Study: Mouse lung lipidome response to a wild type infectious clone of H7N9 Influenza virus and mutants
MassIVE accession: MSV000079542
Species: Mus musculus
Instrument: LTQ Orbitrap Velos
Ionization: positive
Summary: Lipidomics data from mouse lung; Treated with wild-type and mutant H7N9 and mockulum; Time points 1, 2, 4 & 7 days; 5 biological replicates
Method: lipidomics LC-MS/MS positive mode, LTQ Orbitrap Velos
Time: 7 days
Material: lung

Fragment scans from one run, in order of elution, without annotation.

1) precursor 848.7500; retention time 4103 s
{"m_z": [90.900, 105.117, 178.212, 184.073, 202.006, 338.002, 347.737, 414.893, 543.289, 547.467, 569.459, 573.485, 576.489, 595.471, 688.159], "i": [24, 23, 20, 38, 29, 22, 26, 24, 24, 38, 40, 47, 28, 100, 26]}

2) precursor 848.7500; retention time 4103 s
{"m_z": [549.572, 551.586, 567.523, 569.490, 573.507, 575.543, 576.516, 577.597, 595.485, 623.679, 831.029, 831.872], "i": [5, 6, 6, 42, 9, 4, 11, 10, 100, 5, 5, 13]}

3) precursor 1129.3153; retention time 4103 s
{"m_z": [149.045, 221.084, 222.085, 225.043, 239.095, 281.051, 282.051, 285.010, 299.062, 300.062, 341.018, 342.019, 344.976, 355.070, 356.071, 357.068, 359.029, 360.029, 361.026, 400.984, 415.036, 429.089], "i": [90, 100, 16, 72, 43, 53, 14, 40, 71, 21, 42, 17, 14, 84, 40, 35, 71, 29, 22, 14, 23, 15]}

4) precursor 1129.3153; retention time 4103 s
{"m_z": [149.045, 167.055, 221.084, 222.085, 225.043, 239.095, 281.051, 282.052, 285.010, 286.009, 299.062, 300.062, 341.018, 342.018, 344.976, 355.070, 356.070, 359.028, 360.029, 400.984, 415.036, 429.089], "i": [81, 20, 100, 20, 69, 46, 58, 17, 44, 14, 82, 24, 52, 21, 17, 99, 49, 81, 33, 15, 24, 17]}

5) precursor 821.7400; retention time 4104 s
{"m_z": [520.451, 521.446, 522.515, 523.503, 524.509, 546.484, 547.521, 548.505, 549.514, 550.510, 573.565, 574.555, 575.526, 576.539, 577.578, 578.548, 602.547, 603.564, 604.616, 786.726, 803.785, 804.742], "i": [14, 28, 42, 49, 29, 7, 23, 42, 69, 51, 6, 23, 48, 53, 19, 16, 7, 16, 17, 13, 21, 100]}

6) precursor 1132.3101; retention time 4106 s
{"m_z": [149.045, 151.041, 221.084, 222.085, 223.080, 225.042, 239.095, 281.051, 282.052, 285.009, 299.061, 300.061, 301.059, 341.017, 342.017, 343.016, 355.070, 356.071, 357.068, 359.028, 360.029, 361.026], "i": [100, 29, 94, 38, 31, 66, 47, 67, 27, 27, 61, 30, 34, 34, 30, 28, 65, 50, 48, 63, 37, 40]}

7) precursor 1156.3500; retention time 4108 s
{"m_z": [281.180, 341.137, 355.125, 415.021, 429.312, 503.204, 798.102, 838.293, 882.601, 912.105, 934.299, 974.790, 1039.247, 1053.981, 1065.068, 1092.171, 1109.757, 1111.389, 1121.206, 1138.156, 1139.151, 1156.347], "i": [41, 16, 96, 38, 79, 25, 16, 17, 18, 25, 18, 31, 25, 15, 20, 16, 49, 92, 24, 43, 66, 100]}

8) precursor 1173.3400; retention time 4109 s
{"m_z": [269.054, 446.200, 544.514, 659.781, 742.299, 868.553, 938.728, 1010.592, 1074.875, 1110.164, 1113.478, 1129.906, 1155.070], "i": [12, 9, 18, 36, 44, 12, 19, 5, 29, 6, 20, 20, 100]}

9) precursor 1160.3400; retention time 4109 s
{"m_z": [283.076, 296.266, 355.126, 357.067, 430.324, 433.134, 504.117, 505.292, 506.520, 799.536, 893.836, 904.262, 913.832, 935.720, 1013.026, 1078.906, 1100.051, 1120.304, 1125.319, 1129.746, 1141.990, 1143.116], "i": [19, 20, 24, 27, 52, 27, 100, 30, 21, 18, 24, 23, 41, 27, 38, 19, 19, 19, 30, 29, 26, 69]}

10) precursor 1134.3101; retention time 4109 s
{"m_z": [281.092, 282.012, 283.092, 341.081, 343.003, 343.976, 355.056, 356.041, 357.068, 358.034, 359.092, 429.112, 430.074, 431.104, 432.098, 433.093, 434.173, 505.123, 506.281, 507.105, 1117.380, 1134.308], "i": [16, 12, 19, 16, 21, 13, 27, 36, 51, 38, 19, 28, 27, 73, 46, 49, 14, 14, 14, 14, 17, 100]}

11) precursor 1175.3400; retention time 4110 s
{"m_z": [355.183, 358.046, 369.965, 370.975, 429.186, 654.236, 723.232, 826.710, 865.954, 918.914, 921.691, 972.057, 987.869, 1001.742, 1087.050, 1101.500, 1112.038, 1126.433, 1129.241, 1131.086, 1132.322, 1133.406], "i": [66, 72, 52, 76, 87, 39, 39, 53, 53, 45, 59, 55, 66, 64, 75, 50, 46, 100, 45, 66, 43, 39]}

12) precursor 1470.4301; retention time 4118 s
{"m_z": [311.056, 681.379, 1125.360, 1199.428, 1290.437, 1420.944, 1421.547, 1434.814, 1449.557], "i": [6, 6, 6, 21, 4, 46, 100, 4, 4]}

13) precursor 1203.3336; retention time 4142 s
{"m_z": [149.045, 167.055, 221.084, 222.085, 225.043, 239.095, 281.051, 282.051, 285.009, 299.062, 300.062, 341.018, 342.018, 344.977, 355.069, 356.070, 359.029, 360.028, 400.984, 415.037, 416.037, 429.090], "i": [91, 15, 100, 19, 78, 43, 67, 18, 42, 81, 25, 46, 16, 18, 73, 35, 80, 28, 14, 29, 15, 14]}

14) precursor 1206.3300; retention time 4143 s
{"m_z": [281.082, 282.049, 283.065, 327.026, 340.949, 341.960, 342.973, 355.019, 356.011, 357.067, 358.024, 429.027, 430.063, 431.046, 432.093, 433.131, 503.178, 504.234, 505.166, 506.143, 1173.421, 1189.182], "i": [37, 21, 32, 17, 29, 31, 42, 53, 40, 61, 18, 85, 71, 100, 30, 23, 31, 40, 59, 26, 19, 50]}

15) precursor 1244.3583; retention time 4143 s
{"m_z": [249.210, 283.082, 383.444, 405.199, 476.922, 542.352, 631.678, 654.598, 753.702, 779.188, 1073.539, 1106.118, 1157.286, 1171.913, 1182.632, 1211.423, 1228.178], "i": [18, 21, 46, 56, 70, 44, 95, 28, 38, 87, 45, 100, 34, 97, 58, 79, 46]}

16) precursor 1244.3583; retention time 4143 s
{"m_z": [298.082, 455.463, 603.272, 681.659, 952.203, 982.860, 1038.089, 1075.288, 1082.692, 1117.116, 1166.327, 1178.130, 1199.971, 1209.201, 1226.125, 1227.192, 1228.461], "i": [17, 32, 51, 63, 78, 34, 14, 100, 22, 28, 45, 51, 13, 26, 31, 54, 20]}

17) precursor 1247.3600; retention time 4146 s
{"m_z": [371.108, 429.196, 836.765, 866.014, 903.752, 918.964, 949.941, 1127.612, 1172.895, 1183.528, 1201.246, 1217.506, 1229.481, 1230.395, 1232.327], "i": [100, 88, 28, 97, 56, 96, 53, 50, 79, 53, 55, 90, 54, 82, 47]}

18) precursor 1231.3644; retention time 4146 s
{"m_z": [281.063, 341.032, 415.207, 430.220, 499.998, 503.045, 504.082, 504.818, 647.512, 859.224, 897.005, 904.016, 1068.516, 1090.994, 1118.216, 1150.322, 1151.124, 1168.664, 1174.216, 1176.756, 1186.469, 1213.410], "i": [27, 15, 22, 12, 12, 24, 14, 23, 17, 14, 29, 32, 21, 12, 49, 37, 18, 19, 11, 15, 100, 43]}

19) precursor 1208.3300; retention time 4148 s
{"m_z": [143.017, 154.181, 176.950, 221.084, 230.765, 299.062, 301.066, 341.017, 419.236, 441.121, 764.455, 765.634, 931.559, 1003.650, 1122.691, 1159.701, 1184.862, 1206.533], "i": [59, 57, 48, 87, 60, 100, 60, 69, 58, 49, 61, 63, 72, 56, 56, 70, 56, 61]}

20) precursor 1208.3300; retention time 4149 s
{"m_z": [281.039, 282.031, 283.042, 342.009, 343.061, 343.934, 355.116, 356.153, 357.091, 358.084, 429.179, 430.123, 431.079, 432.100, 433.137, 504.168, 505.235, 506.146, 507.146, 1175.123, 1191.457, 1208.316], "i": [21, 12, 19, 10, 17, 12, 16, 16, 32, 17, 15, 31, 43, 25, 18, 10, 25, 19, 15, 11, 14, 100]}

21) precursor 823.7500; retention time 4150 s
{"m_z": [521.577, 522.498, 523.496, 524.519, 525.522, 526.556, 547.594, 548.548, 549.521, 550.535, 551.542, 552.535, 553.228, 576.551, 577.610, 578.541, 579.597, 580.628, 764.673, 805.768, 806.773], "i": [5, 19, 37, 31, 9, 8, 6, 29, 61, 100, 95, 74, 4, 16, 33, 34, 7, 5, 5, 7, 42]}

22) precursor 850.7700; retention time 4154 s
{"m_z": [548.542, 549.573, 550.568, 551.624, 552.564, 553.540, 569.459, 571.520, 574.634, 575.574, 576.539, 577.521, 578.525, 579.529, 595.503, 597.498, 604.627, 605.581, 623.585, 815.779, 832.682, 833.841], "i": [17, 49, 62, 53, 15, 16, 46, 13, 12, 28, 57, 93, 90, 66, 17, 100, 15, 13, 13, 11, 19, 84]}

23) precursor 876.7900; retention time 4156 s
{"m_z": [571.482, 572.624, 575.583, 576.557, 577.621, 578.652, 593.465, 594.504, 595.483, 597.605, 603.536, 604.662, 605.652, 619.465, 620.537, 621.527, 622.624, 623.543, 647.638, 648.642, 858.842, 859.784], "i": [85, 49, 20, 30, 22, 17, 13, 13, 32, 47, 24, 15, 25, 88, 100, 70, 53, 29, 13, 18, 23, 44]}

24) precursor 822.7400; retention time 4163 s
{"m_z": [521.563, 522.536, 523.546, 524.539, 525.536, 547.600, 548.566, 549.537, 550.562, 551.545, 575.571, 576.594, 577.575, 578.549, 579.610, 805.792], "i": [8, 15, 34, 61, 52, 23, 77, 100, 40, 47, 17, 65, 89, 8, 8, 27]}

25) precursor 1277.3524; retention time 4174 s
{"m_z": [265.058, 281.039, 282.068, 325.086, 327.028, 340.989, 341.998, 343.072, 355.029, 356.105, 357.146, 369.217, 415.075, 429.083, 430.076, 431.130, 503.111, 504.137, 505.162, 578.145, 1245.314, 1261.292], "i": [7, 40, 12, 9, 8, 39, 12, 13, 100, 50, 17, 7, 9, 78, 49, 39, 38, 30, 23, 7, 14, 20]}

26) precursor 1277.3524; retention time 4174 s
{"m_z": [266.977, 281.031, 282.016, 325.001, 326.029, 327.084, 341.024, 342.001, 355.059, 356.066, 369.204, 415.182, 429.120, 430.078, 503.132, 504.117, 577.164, 1243.892, 1244.640, 1260.365], "i": [8, 42, 13, 10, 5, 6, 40, 11, 100, 38, 4, 5, 93, 61, 47, 45, 11, 18, 7, 12]}

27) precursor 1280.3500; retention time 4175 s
{"m_z": [267.049, 281.040, 282.056, 283.064, 327.089, 340.979, 342.018, 343.012, 355.070, 356.069, 357.062, 358.136, 429.131, 430.106, 431.237, 432.166, 433.208, 503.163, 504.203, 505.153, 507.148, 1247.282], "i": [14, 43, 30, 20, 19, 24, 29, 35, 100, 70, 69, 20, 73, 33, 59, 21, 15, 36, 24, 38, 17, 15]}

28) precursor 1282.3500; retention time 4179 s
{"m_z": [281.046, 282.049, 283.076, 343.023, 344.055, 355.009, 356.116, 356.998, 358.071, 359.059, 429.147, 430.150, 431.119, 432.055, 433.039, 503.280, 505.202, 506.139, 507.213, 1249.307, 1265.313, 1282.341], "i": [52, 23, 54, 38, 24, 39, 52, 85, 58, 26, 41, 74, 84, 62, 45, 48, 62, 32, 38, 34, 52, 100]}

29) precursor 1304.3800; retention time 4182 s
{"m_z": [327.684, 341.023, 355.119, 437.401, 503.171, 635.705, 731.649, 909.977, 926.254, 1011.047, 1018.720, 1047.671, 1128.986, 1200.074, 1202.889, 1216.832, 1243.711, 1245.389, 1246.598, 1259.081, 1268.827, 1286.177], "i": [29, 35, 77, 54, 100, 28, 25, 52, 38, 14, 33, 78, 23, 37, 86, 35, 87, 37, 96, 53, 33, 44]}

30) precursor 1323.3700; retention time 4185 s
{"m_z": [341.046, 551.431, 741.511, 749.667, 807.438, 824.792, 935.602, 1027.219, 1041.455, 1050.068, 1095.186, 1137.530, 1150.645, 1179.528, 1204.848, 1210.297, 1246.629, 1260.229, 1263.392, 1274.456, 1305.487, 1306.295], "i": [12, 17, 16, 11, 40, 31, 26, 17, 19, 10, 19, 35, 18, 11, 24, 27, 16, 16, 26, 78, 100, 24]}
